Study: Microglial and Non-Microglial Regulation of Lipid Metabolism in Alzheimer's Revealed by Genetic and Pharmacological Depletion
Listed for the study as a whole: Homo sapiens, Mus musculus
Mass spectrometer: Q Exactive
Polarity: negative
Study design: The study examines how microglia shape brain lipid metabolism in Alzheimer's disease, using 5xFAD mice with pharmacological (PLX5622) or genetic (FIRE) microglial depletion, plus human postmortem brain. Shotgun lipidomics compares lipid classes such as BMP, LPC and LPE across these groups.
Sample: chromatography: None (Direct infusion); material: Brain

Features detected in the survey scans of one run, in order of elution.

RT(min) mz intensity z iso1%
0.21 817.931 6.4e4 - -
0.23 632.508 5.3e4 - -
0.25 792.565 5.5e4 - -
0.30 895.483 5.8e4 - -
0.30 770.675 6.3e4 - -
0.31 893.581 5.6e4 - -
0.33 759.937 6.2e4 - -
0.34 602.516 6.4e4 - -
0.34 801.481 6.3e4 - -
0.35 912.456 5.0e4 - -
0.38 859.519 6.1e4 - -
0.40 830.481 5.6e4 - -
0.41 688.598 6.1e4 - -
0.42 893.581 6.4e4 - -
0.42 605.470 6.2e4 - -
0.42 500.325 5.6e4 - -
0.42 859.622 5.1e4 - -
0.43 680.507 6.4e4 - -
0.43 842.586 6.2e4 - -
0.43 874.486 5.5e4 - -
0.44 809.933 6.2e4 - -
0.44 576.473 5.8e4 - -
0.44 787.851 5.5e4 - -
0.44 760.484 5.3e4 - -
0.44 686.950 5.9e4 - -
0.46 744.411 5.3e4 - -
0.49 830.483 6.3e4 - -
0.50 781.473 5.5e4 - -
0.50 842.587 5.4e4 - -
0.51 520.869 6.4e4 - -
0.51 908.636 6.4e4 - -
0.51 754.493 5.5e4 - -
0.51 731.612 5.1e4 - -
0.53 688.598 4.5e4 - -
0.54 684.584 6.2e4 - -
0.54 680.507 6.2e4 - -
0.54 625.941 6.0e4 - -
0.54 738.943 5.2e4 - -
0.55 558.330 5.6e4 - -
0.55 769.499 5.5e4 - -
0.55 771.679 4.5e4 - -
0.55 955.927 4.4e4 - -
0.56 686.581 6.2e4 - -
0.56 674.582 5.2e4 - -
0.56 670.956 4.7e4 - -
0.57 910.549 5.3e4 - -
0.57 785.694 4.9e4 - -
0.58 845.606 4.7e4 - -
0.59 658.587 5.8e4 - -
0.60 759.936 6.4e4 - -
0.60 694.953 6.0e4 - -
0.60 768.696 6.0e4 - -
0.60 730.562 5.2e4 - -
0.60 718.531 4.9e4 - -
0.63 703.617 5.7e4 - -
0.63 916.506 5.7e4 - -
0.64 722.831 5.3e4 - -
0.66 690.577 5.8e4 - -
0.67 859.520 6.4e4 - -
0.67 714.649 5.9e4 - -
0.67 744.411 5.7e4 - -
0.68 719.612 5.9e4 - -
0.68 632.508 5.9e4 - -
0.68 686.950 5.8e4 - -
0.68 888.501 5.7e4 - -
0.68 988.925 5.6e4 - -
0.68 770.424 4.3e4 - -
0.69 861.593 5.9e4 - -
0.69 760.483 5.8e4 - -
0.69 850.567 5.3e4 - -
0.70 686.581 4.7e4 - -
0.71 721.500 5.2e4 - -
0.72 878.518 5.6e4 - -
0.72 785.486 5.1e4 - -
0.72 784.441 4.9e4 - -
0.73 754.493 6.2e4 - -
0.73 843.627 6.0e4 - -
0.73 858.654 5.8e4 - -
0.73 730.562 5.3e4 - -
0.73 717.596 5.1e4 - -
0.73 944.506 4.8e4 - -
0.74 877.622 5.3e4 - -
0.75 734.531 5.4e4 - -
0.76 864.564 6.3e4 - -
0.76 855.933 5.4e4 - -
0.76 769.498 5.4e4 - -
0.76 876.583 5.0e4 - -
0.76 558.403 4.9e4 - -
0.77 546.311 6.2e4 - -
0.77 842.586 5.9e4 - -
0.77 918.925 5.3e4 - -
0.77 859.622 5.2e4 - -
0.77 579.445 5.0e4 - -
0.77 921.613 4.9e4 - -
0.77 659.517 4.7e4 - -
0.78 809.587 4.8e4 - -
0.78 736.947 4.6e4 - -
0.79 781.557 4.9e4 - -
0.80 721.500 5.4e4 - -
0.82 642.960 6.3e4 - -
0.82 944.507 5.8e4 - -
0.82 586.861 5.3e4 - -
0.82 606.484 5.1e4 - -
0.82 670.588 5.1e4 - -
0.82 754.513 4.9e4 - -
0.82 932.491 4.5e4 - -
0.83 702.541 6.2e4 - -
0.85 568.966 5.6e4 - -
0.86 620.958 5.0e4 - -
0.88 560.400 5.7e4 - -
0.91 556.314 6.1e4 - -
0.91 859.520 4.9e4 - -
0.91 895.483 4.4e4 - -
0.92 611.092 6.4e4 - -
0.92 832.516 5.1e4 - -
0.93 636.954 5.7e4 - -
0.93 910.549 4.9e4 - -
0.94 736.947 6.3e4 - -
0.94 988.924 6.3e4 - -
0.94 975.916 6.2e4 - -
0.94 921.846 5.7e4 - -
0.94 784.440 5.2e4 - -
0.94 715.617 5.0e4 - -
0.94 834.570 4.9e4 - -
0.94 842.586 4.7e4 - -
0.94 755.665 4.7e4 - -
0.94 760.483 4.5e4 - -
0.94 919.596 4.3e4 - -
0.95 918.924 5.5e4 - -
0.96 858.654 6.3e4 - -
0.96 552.972 5.7e4 - -
0.96 845.606 4.4e4 - -
0.98 884.444 5.9e4 - -
0.98 843.626 4.8e4 - -
0.99 684.584 6.2e4 - -
0.99 744.411 6.1e4 - -
0.99 946.577 5.0e4 - -
0.99 855.520 4.5e4 - -
0.99 542.967 5.1e4 - -
0.99 781.473 5.1e4 - -
0.99 851.493 4.5e4 - -
1.01 818.579 5.9e4 - -
1.01 734.530 5.4e4 - -
1.01 800.562 5.2e4 - -
1.01 768.455 4.6e4 - -
1.02 975.916 6.2e4 - -
1.02 781.512 6.1e4 - -
1.02 754.493 6.0e4 - -
1.02 916.506 5.9e4 - -
1.02 568.966 5.8e4 - -
1.02 805.471 5.8e4 - -
1.02 786.927 5.6e4 - -
1.02 830.624 5.5e4 - -
1.02 537.265 5.4e4 - -
1.02 592.964 5.4e4 - -
1.02 536.960 5.3e4 - -
1.03 801.480 6.0e4 - -
1.03 746.555 5.5e4 - -
1.04 786.944 5.6e4 - -
1.04 779.477 5.1e4 - -
1.05 807.675 3.9e4 - -
1.07 718.956 4.9e4 - -
1.08 760.483 6.0e4 - -
1.08 894.940 5.1e4 - -
1.08 533.234 4.7e4 - -
1.09 781.473 5.7e4 - -
1.09 644.956 5.5e4 - -
1.09 630.537 5.4e4 - -
1.09 713.618 5.2e4 - -
1.09 752.845 5.0e4 - -
1.09 942.941 4.8e4 - -
1.09 659.516 4.3e4 - -
1.09 662.535 4.0e4 - -
1.09 855.520 3.6e4 - -
1.10 795.530 6.0e4 - -
1.10 834.568 5.0e4 - -
1.12 887.844 6.3e4 - -
1.12 838.935 5.3e4 - -
1.12 636.954 5.2e4 - -
1.12 579.445 5.1e4 - -
1.12 884.445 4.9e4 - -
1.12 619.285 4.7e4 - -
1.12 558.952 4.5e4 - -
1.12 501.963 4.2e4 - -
1.13 859.621 6.1e4 - -
1.13 874.648 4.7e4 - -
1.14 721.500 5.8e4 - -
1.14 781.512 5.6e4 - -
1.14 546.311 5.4e4 - -
1.14 552.972 4.9e4 - -
1.14 755.941 4.8e4 - -
1.14 715.564 4.8e4 - -
1.15 845.606 5.0e4 - -
1.15 620.958 4.9e4 - -
1.15 730.562 4.5e4 - -
1.19 878.517 5.5e4 - -
1.19 921.845 4.5e4 - -
1.20 754.512 5.7e4 - -
1.20 734.530 5.3e4 - -
1.20 545.318 5.0e4 - -
